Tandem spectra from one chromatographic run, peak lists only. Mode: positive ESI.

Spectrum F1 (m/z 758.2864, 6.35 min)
         m/z    Rel. Int.
=========================
    756.1505           20
    575.5025            3
    502.3291            3
    496.3379            6
    478.3271            2
    185.1681            4
    184.9626            6
    184.8566            3
    184.0732          100
    125.0001            9
     86.0986            4

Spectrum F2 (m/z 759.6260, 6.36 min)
         m/z    Rel. Int.
=========================
    757.1484           15
    576.5043            2
    497.3418            3
    496.3403            2
    185.0757           40
    184.9626            5
    184.8571            2
    184.0734          100
    166.0632            2
    125.0008           11
     86.0985            4

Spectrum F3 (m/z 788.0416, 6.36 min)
         m/z    Rel. Int.
=========================
    647.5032            2
    603.5315          100
    265.2512            2
    185.0776            3
    184.0735           11

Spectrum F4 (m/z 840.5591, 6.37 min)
         m/z    Rel. Int.
=========================
    840.5653          100
    782.5679           44
    699.5315           43
    655.5630           74
    184.0724            5

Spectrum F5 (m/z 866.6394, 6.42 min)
         m/z    Rel. Int.
=========================
    808.5823           91
    725.5476           26
    681.5793          100
    184.0726           10

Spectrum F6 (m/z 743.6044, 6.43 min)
         m/z    Rel. Int.
=========================
    628.5381            4
    602.5208          100
    601.5178           10
    184.0741            4

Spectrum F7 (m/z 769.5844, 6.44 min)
         m/z    Rel. Int.
=========================
    628.5276          100
    627.5253           22
    626.5222           23
    341.2962            4
    340.2939            4
    339.2887            3
    184.0731           10

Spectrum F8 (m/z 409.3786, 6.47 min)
         m/z    Rel. Int.
=========================
    409.3829          100
    392.2907           80
    280.1637           22
    279.1611            5
    262.1576            7
    217.1989            8
    205.1944           10
    191.1824           14
    189.1568            6
    168.0412            7
    167.0330           15
    150.0274           51
    149.1339            9
    149.0246           98
    123.1251            7
    121.1042            6
    107.0870            5
     71.0903            5

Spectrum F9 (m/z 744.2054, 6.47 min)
         m/z    Rel. Int.
=========================
    726.5866           95
    603.5253          100
    602.5225           46
    601.5178           13
    582.5450            5
    564.5350           42
    548.5417            5
    546.5244           35
    534.5247            7
    282.2789            2
    264.2694           19
    252.2694            3

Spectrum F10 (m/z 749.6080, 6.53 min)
         m/z    Rel. Int.
=========================
    747.1383            3
    731.5187            8
    608.5111           48
    607.5063            4
    509.2853            9
    508.2815            5
    386.2774          100
    385.2737           80
    365.2652           39
    364.2613           52
    280.2718            3
    279.2682            5
    267.2875            3
    266.2842            5
    185.0756            2
    184.0741            4

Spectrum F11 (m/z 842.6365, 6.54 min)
         m/z    Rel. Int.
=========================
    784.5831           79
    701.5453           12
    657.5779          100
    184.0727           10

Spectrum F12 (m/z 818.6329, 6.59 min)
         m/z    Rel. Int.
=========================
    760.5826          100
    731.6033            2
    677.5487           15
    633.5729            5
    185.0766            2
    184.0735           54

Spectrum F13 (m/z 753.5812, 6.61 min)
         m/z    Rel. Int.
=========================
    753.5828          100
    735.5757            1
    694.5129           11
    612.5333           12
    611.5340            2
    610.5287            2
    591.5598            1
    573.5424            6
    570.5193            6
    561.5421            1
    392.2783            1
    391.2804            1
    390.2851            1
    363.2812            1
    362.2771            1
    264.2718            1
    263.2556            1
    262.2517            1

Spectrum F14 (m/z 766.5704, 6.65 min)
         m/z    Rel. Int.
=========================
    766.5652          100
    760.5848            2
    707.4946            1
    625.5165           40
    478.3308            1
    341.3062            2
    184.0729           12

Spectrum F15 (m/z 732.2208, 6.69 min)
         m/z    Rel. Int.
=========================
    714.5960            8
    713.6108            6
    591.5259           11
    590.5226            4
    550.5400            3
    265.2686            2
    185.0771            9
    184.0732          100
    125.0001            2

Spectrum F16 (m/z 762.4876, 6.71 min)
         m/z    Rel. Int.
=========================
    760.1562           13
    186.0776           28
    185.0759           53
    184.0730          100
    125.0003            7
     86.0979            3

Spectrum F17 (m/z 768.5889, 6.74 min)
         m/z    Rel. Int.
=========================
    768.5807          100
    760.5817           64
    627.5329           46
    184.0731           22

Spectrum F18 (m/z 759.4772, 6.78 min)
         m/z    Rel. Int.
=========================
    741.6059           23
    605.5500            4
    579.5550            6
    561.5419            6
    264.2714            2
    185.0767           12
    184.0729          100
    124.9996            2

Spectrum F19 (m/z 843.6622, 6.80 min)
         m/z    Rel. Int.
=========================
    843.6597           11
    760.5831          100
    658.5867           12
    184.0731           11

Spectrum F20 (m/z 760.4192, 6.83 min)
         m/z    Rel. Int.
=========================
    758.1584           21
    577.5173            3
    504.3441            3
    496.3395            8
    478.3286            2
    185.1682            5
    185.0661            3
    184.9627            7
    184.8571            5
    184.0731          100
    166.0628            2
    125.0003           11
     86.0978            4

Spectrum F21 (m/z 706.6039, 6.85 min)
         m/z    Rel. Int.
=========================
    527.5026           56
    509.4930          100
    313.2740           23
    285.2430           42
    184.0731           23

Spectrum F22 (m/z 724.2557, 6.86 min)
         m/z    Rel. Int.
=========================
    583.5101           23
    577.5098          100
    462.3112            7
    388.2707            5
    388.2529            5
    364.2594           31
    361.2851           15
    361.2643           22
    264.2703            5
    135.1192            4
    121.1094            3

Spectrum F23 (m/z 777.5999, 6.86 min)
         m/z    Rel. Int.
=========================
    759.5535            7
    636.5435           58
    635.5389            5
    511.3010            8
    510.2988            5
    465.3169            2
    391.2808           39
    390.2777           49
    388.2934          100
    387.2903           83
    293.3051            2
    292.3010            3
    184.0738            2

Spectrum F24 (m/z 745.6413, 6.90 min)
         m/z    Rel. Int.
=========================
    606.5175            2
    606.1490            4
    605.9556            2
    605.5632            2
    604.5365          100
    603.5334           28
    602.6132            3
    340.2935            2
    339.2903            2
    309.2987            2
    308.2951            2
    266.2564            3
    265.2534            4
    184.0734            4

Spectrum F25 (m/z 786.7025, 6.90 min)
         m/z    Rel. Int.
=========================
    784.0905           14
    603.5338            3
    522.3557            6
    504.3436            4
    184.9619            4
    184.0733          100
    166.0630            2
    125.0004           10
     86.0983            4

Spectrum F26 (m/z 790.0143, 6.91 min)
         m/z    Rel. Int.
=========================
    787.0898            3
    786.5992            7
    772.6255           20
    754.6199            4
    610.5784           22
    605.5471          100
    604.5349            3
    592.5662           13
    186.0781           26
    185.0769           37
    184.0734           96
    125.0004            6

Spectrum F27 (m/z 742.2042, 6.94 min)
         m/z    Rel. Int.
=========================
    725.5220            4
    725.4886            3
    724.6047          100
    627.5314           27
    603.5345            3
    601.5200           32
    580.5499            3
    562.5579           43
    544.5443           12
    532.5470            2
    444.3366            2
    339.2866            2
    282.2798            2
    278.2831            6
    264.2677           22
    252.2713            2
    184.0750            6

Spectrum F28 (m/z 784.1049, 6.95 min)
         m/z    Rel. Int.
=========================
    782.5845            5
    782.0547            3
    766.6189           93
    765.6379            9
    760.5799            5
    725.4965            5
    724.5045            5
    604.5664           30
    603.5770            5
    603.5319            6
    600.5014           14
    586.5571           33
    578.5189            6
    574.5590            3
    262.2555            8
    250.2520            4
    185.0759            7
    184.0731          100

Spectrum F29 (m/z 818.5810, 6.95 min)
         m/z    Rel. Int.
=========================
    818.5895           92
    760.5845           51
    677.5505           39
    633.5815          100
    184.0727            9

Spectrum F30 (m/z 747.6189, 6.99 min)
         m/z    Rel. Int.
=========================
    606.5456          100
    605.5417           21
    604.5403           24
    603.5349            3
    185.0772            4
    184.0741           23

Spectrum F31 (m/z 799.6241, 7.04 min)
         m/z    Rel. Int.
=========================
    799.6339          100
    781.6335           77
    740.4708            2
    658.5591            3
    637.5935           21
    636.5879            3
    619.5840           37
    618.5741            6
    603.5847            2
    601.5707           21
    600.5612            4
    589.5674            5
    265.2689            5
    264.2682            8
    263.2559            2
    185.0746            2
    184.0720            9

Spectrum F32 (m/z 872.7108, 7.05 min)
         m/z    Rel. Int.
=========================
    872.7019           62
    814.6088            2
    687.6142          100
    686.6116           16
    685.6068            9
    184.0728            9

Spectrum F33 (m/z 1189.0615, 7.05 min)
         m/z    Rel. Int.
=========================
   1189.0531            8
   1183.7140          100
   1183.3805           68
   1178.0370           10
   1177.7090           11
   1173.7528            5
   1173.2594            8
   1139.7000            7
   1123.7220            5
   1120.6874           36
   1120.3497           31
   1087.6660           10
   1087.3323            6
   1050.6942            5
   1050.1918            8
    993.6508            7
    937.1006            8
    289.1491            9

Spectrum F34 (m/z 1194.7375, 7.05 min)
         m/z    Rel. Int.
=========================
   1189.3889           15
   1189.0511            9
   1183.7147          100
   1183.3782           66
   1178.0360            9
   1177.7063            8
   1173.7566            7
   1173.2599            9
   1139.6941            6
   1123.7197            6
   1120.6881           41
   1120.3497           24
   1087.6613            9
   1087.3376            7
   1050.1941            7
    993.6528            6
    937.1031            7
    289.1504            7

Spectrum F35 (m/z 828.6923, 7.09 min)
         m/z    Rel. Int.
=========================
    826.0391            7
    810.7340            8
    810.6890           30
    810.6600           20
    770.6065          100
    768.5172           11
    729.5509           12
    728.5551            5
    666.6310           48
    648.6252           60
    630.6137           23
    612.6069            9
    604.5464            4
    604.5212            4
    441.3402            7
    390.2655            4
    264.2664            9
    184.0727           44

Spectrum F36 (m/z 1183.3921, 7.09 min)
         m/z    Rel. Int.
=========================
   1183.3837          100
   1178.0460           27
   1173.2513           20
   1139.3779           15
   1123.7172            9
   1120.7008           51
   1120.3556           55
   1087.6681           12
   1087.3569           11
   1050.7002            9
   1050.1801            9
   1049.6829            9
   1015.5599            8
    937.1119           16
    902.4827           10
    831.0256            9
    614.3204           14
    289.1478           19

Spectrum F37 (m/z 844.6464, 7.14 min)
         m/z    Rel. Int.
=========================
    786.5968           23
    659.5966          100
    184.0735            5

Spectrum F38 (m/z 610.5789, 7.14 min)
         m/z    Rel. Int.
=========================
    593.5123            7
    592.5641          100
    575.4945           35
    574.5546           31
    562.5552           10
    339.2823            6
    338.2745            7
    337.2747            5
    313.2647            6
    312.2621            5
    311.2586            4
    282.2793            5
    264.2691           40
    252.2699            8

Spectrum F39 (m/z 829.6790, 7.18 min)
         m/z    Rel. Int.
=========================
    829.6796          100
    771.6100           56
    770.6011            6
    769.5145            2
    746.6102            5
    746.5875            3
    730.5561            3
    728.5549           30
    667.6522            1
    649.6219            2
    587.5303            3
    462.2961            2
    390.2780            6
    339.2866            7
    184.0736           24
    102.1286            2

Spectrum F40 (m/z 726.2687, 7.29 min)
         m/z    Rel. Int.
=========================
    709.5253           10
    691.5422            5
    585.5210           21
    462.2926           20
    390.2864            5
    390.2730           35
    388.2604           53
    339.2917          100
    337.2731           28

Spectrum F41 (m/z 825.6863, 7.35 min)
         m/z    Rel. Int.
=========================
    808.6641            9
    807.6527          100
    790.6544           10
    684.5906            4
    663.6096            3
    645.6010           33
    644.5958            6
    629.6063            3
    628.6019            4
    627.5906           28
    626.5877            5
    615.5919            5
    265.2730            4
    264.2698            7
    263.2580            2
    262.2539            4

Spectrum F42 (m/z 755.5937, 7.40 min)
         m/z    Rel. Int.
=========================
    737.5671            5
    614.5582          100
    613.5561            9
    463.2986            5
    417.2940           30
    416.2910           29
    392.3243           10
    391.3221            5
    391.2786            9
    390.2791            8
    388.2597            5
    368.3248            8
    367.3200            9
    366.3095           15
    365.3062           14
    364.2879            7
    340.2928           49
    339.2881           52

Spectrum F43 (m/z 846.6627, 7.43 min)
         m/z    Rel. Int.
=========================
    788.6146           68
    705.5787            2
    661.6114          100
    184.0740            8

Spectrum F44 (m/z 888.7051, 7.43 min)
         m/z    Rel. Int.
=========================
    888.6987          100
    789.6151            4
    788.6202            8
    661.6066            1
    184.0732           15

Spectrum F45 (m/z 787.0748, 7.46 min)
         m/z    Rel. Int.
=========================
    787.0677            4
    768.6331           23
    624.6243            4
    606.5867           11
    588.5760            8
    264.2690            2
    185.0764            9
    184.0737          100
    125.0001            3

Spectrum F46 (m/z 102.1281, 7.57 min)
         m/z    Rel. Int.
=========================
    102.1297          100
     74.0999            3
     60.0849           29
     60.0477           49
     58.0677            3

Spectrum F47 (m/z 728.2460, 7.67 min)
         m/z    Rel. Int.
=========================
    726.2056            3
    710.5738            3
    587.5380           38
    464.3113            2
    462.2978            7
    390.2771           54
    339.2899          100
    337.2715            4
    308.3005            2
    292.2976            2

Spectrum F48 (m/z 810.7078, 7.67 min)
         m/z    Rel. Int.
=========================
    792.6703          100
    648.6285           32
    630.6175           65
    614.6212            3
    612.6082           16
    600.6061            3
    282.2797            3
    264.2692           23
    252.2689            2

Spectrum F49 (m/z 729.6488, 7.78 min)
         m/z    Rel. Int.
=========================
    711.5641            5
    589.5573            9
    588.5685            5
    588.5395           54
    463.2957            7
    462.2999            4
    444.2872           15
    419.2612            3
    392.2924           21
    391.2804           47
    390.2762           43
    340.2915           92
    339.2891          100
    338.2771            3
    306.2878            6
    293.3130            3
    266.2542            3
    184.0699            3

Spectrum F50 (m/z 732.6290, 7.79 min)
         m/z    Rel. Int.
=========================
    714.5628            7
    591.5663          100
    590.5559            5
    589.5524            3
    464.3008            4
    463.2982            5
    394.2988           23
    393.2956           36
    392.2919           24
    341.2958           42
    340.2935           68
    339.2897           44
    309.3055            3
    308.3004            5
    307.3006            2
    295.3184            3

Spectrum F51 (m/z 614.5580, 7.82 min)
         m/z    Rel. Int.
=========================
    614.5590           42
    597.5294           28
    579.5309          100
    578.5122            6
    341.3106            8
    341.2898           16
    340.2919           28
    339.2990            3
    339.2838            8
    315.2788           21
    314.2900           11
    314.2745           17
    313.2752           16
    266.2726            6
    266.2553            3
    265.2701           27
    264.2707           18

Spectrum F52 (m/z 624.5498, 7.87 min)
         m/z    Rel. Int.
=========================
    607.5298            4
    606.6157           32
    589.5162          100
    588.5990            6
    339.2950           10
    337.2725           15
    327.2896           23
    325.2804            7
    284.2925            4
    283.2815            4
    266.2799            4
    265.2747            5
    264.2683            3

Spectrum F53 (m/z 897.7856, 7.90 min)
         m/z    Rel. Int.
=========================
    897.7844          100
    839.6989           23
    839.6583            5
    837.6514            3
    810.6819           31
    796.6591            6
    792.6727           50
    712.6633            4
    712.6287           13
    690.6517            2
    648.6104            3
    630.6188           17
    618.6017            2
    612.6080            5
    264.2694            7
    207.9982            3
    184.0752            6
     88.1142            3

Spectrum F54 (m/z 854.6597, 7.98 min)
         m/z    Rel. Int.
=========================
    854.6593          100
    851.9403            1
    837.7129            1
    836.6921            6
    819.6797            1
    795.5623            1
    795.5250            2
    795.4885            1
    692.6492           22
    675.5866            1
    674.6402           18
    656.6341            4
    632.6356            1
    310.3048            1
    292.2987            1
    184.0725           11

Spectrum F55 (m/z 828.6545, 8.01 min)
         m/z    Rel. Int.
=========================
    810.6817           61
    687.6172            5
    666.6398          100
    648.6291           81
    632.6331            2
    630.6169           24
    618.6174            4
    384.3842            3
    282.2789            3
    264.2694           10
    184.0745           10

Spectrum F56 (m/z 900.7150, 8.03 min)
         m/z    Rel. Int.
=========================
    900.7143           28
    842.6609          100
    817.6464            5
    813.6835            3
    715.6566            6
    184.0741           11

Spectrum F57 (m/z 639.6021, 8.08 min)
         m/z    Rel. Int.
=========================
    622.5477            7
    604.5373          100
    342.3094           31
    341.3056           26
    340.2930            8
    339.2894            7
    338.2775           27
    337.2740           23

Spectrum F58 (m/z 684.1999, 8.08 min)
         m/z    Rel. Int.
=========================
    684.2006          100
    489.0480            2
    475.0078            1
    429.0914           25
    400.9864            2
    400.9703            1
    355.0720           10
    341.0187           20
    324.9817            2
    295.1069            1
    281.0516            4
    266.9966            3
    223.0621            1
    221.0825            5
    207.0339            4
    147.0651            2

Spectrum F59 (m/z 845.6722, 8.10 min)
         m/z    Rel. Int.
=========================
    845.6713          100
    828.6922           36
    810.6798           58
    666.6394            4
    660.6025            2
    648.6276           19
    632.6337            2
    630.6198           15
    618.6195            2
    264.2667            5
    186.0780            2
    185.0768            3
    184.0738           10

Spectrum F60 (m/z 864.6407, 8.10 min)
         m/z    Rel. Int.
=========================
    864.6450          100
    861.8717            1
    805.5666           14
    681.5738           11
    659.5926            2
    184.0728            1
    146.9820            1

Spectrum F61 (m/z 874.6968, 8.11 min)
         m/z    Rel. Int.
=========================
    816.6466          100
    689.6438           43
    184.0735           11

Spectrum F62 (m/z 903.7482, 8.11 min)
         m/z    Rel. Int.
=========================
    845.6706           14
    816.6464          100
    184.0735            9

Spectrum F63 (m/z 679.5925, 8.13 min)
         m/z    Rel. Int.
=========================
    677.3953            4
    662.5452           18
    644.5342            4
    602.5244           13
    574.4887          100
    573.4839           17
    408.3187           72
    407.3142           43
    406.3022            5
    384.3242            3
    383.3125            3
    382.3015           57
    381.3001           46
    380.2912           14
    379.2847           12
    264.2449            2
    263.2355            5
    123.1180            2

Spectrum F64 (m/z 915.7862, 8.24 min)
         m/z    Rel. Int.
=========================
    915.7991          100
    857.6746           52
    856.5997           10
    855.5898           19
    843.6846            7
    842.6835            8
    842.6467           10
    828.6407            7
    816.6420           42
    813.6790            8
    812.6874            8
    810.6748           25
    796.6901           10
    795.7015            8
    794.6909           18
    633.6401           10
    632.6491            9
    184.0754           14

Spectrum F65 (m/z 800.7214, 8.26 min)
         m/z    Rel. Int.
=========================
    782.6575            7
    659.5966           20
    638.6431          100
    620.6334           61
    602.6157            3
    354.3727            2
    284.2952            4
    184.0730            5

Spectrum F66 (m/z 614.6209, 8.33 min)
         m/z    Rel. Int.
=========================
    614.6238           11
    597.5446            4
    579.5334          100
    341.3049           50
    313.2740           46
    264.2686           12

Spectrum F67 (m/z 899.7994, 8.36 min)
         m/z    Rel. Int.
=========================
    899.7943          100
    882.7623            1
    841.7131           61
    840.6295            2
    839.6667            4
    816.6603            2
    816.6301            3
    812.6923           23
    794.6832           51
    720.6892            3
    714.6466            6
    714.6204            2
    650.6463            4
    632.6312           19
    614.6268            3
    264.2696            4
    184.0742           14
     88.1129            4

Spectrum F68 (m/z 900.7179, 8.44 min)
         m/z    Rel. Int.
=========================
    900.7211           42
    842.6612          100
    840.5751           30
    797.5344            6
    715.6553            6
    601.5201            2
    184.0736           10

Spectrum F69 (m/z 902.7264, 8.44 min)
         m/z    Rel. Int.
=========================
    902.7214           30
    844.6765          100
    815.6990            6
    717.6735            3
    184.0735           10

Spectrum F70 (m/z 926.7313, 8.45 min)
         m/z    Rel. Int.
=========================
    926.7292           32
    868.6722          100
    866.5883           20
    823.5490            3
    541.2927            3
    184.0732            8

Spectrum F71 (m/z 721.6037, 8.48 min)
         m/z    Rel. Int.
=========================
    721.6021           98
    704.5225            8
    661.5116           10
    606.5558          100
    602.4980            3
    601.5059            5
    580.5535            3
    580.5245            4
    423.3379            6
    339.2920            2
    283.2834            9
    282.2732            7
    185.0784            3
    184.0731           13
     59.0635           10

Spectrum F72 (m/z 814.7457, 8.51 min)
         m/z    Rel. Int.
=========================
    796.6891            7
    652.6583          100
    634.6478           60
    616.6357            3
    368.3887            3
    284.2954            4
    185.0761            3
    184.0735           23

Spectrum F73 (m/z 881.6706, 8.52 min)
         m/z    Rel. Int.
=========================
    881.6740          100
    872.7018            1
    871.7200            1
    871.6862            2
    870.6917           22
    867.6716            1
    866.6712            1
    846.6893            2
    844.6801            1
    834.6087            2
    833.6038            2
    828.7312            1
    740.6676            2
    740.6498            1
    709.6152            1
    589.4769            1
    185.0792            1
    184.0732            9

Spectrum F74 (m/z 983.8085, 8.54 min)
         m/z    Rel. Int.
=========================
    983.8144           21
    966.7876          100
    923.6117            2
    870.6859            5
    845.6849            4
    844.6759            3
    700.5226           12
    589.5620            7
    587.5391           28
    561.5193           18
    530.5370            2
    310.3105            3
    308.2955           32
    305.2848            2
    282.2791           40
    280.2629           12

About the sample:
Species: Mus musculus
Health: diabetic
Material: sciatic nerve
Enos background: +/+
Genotype: db/db
Data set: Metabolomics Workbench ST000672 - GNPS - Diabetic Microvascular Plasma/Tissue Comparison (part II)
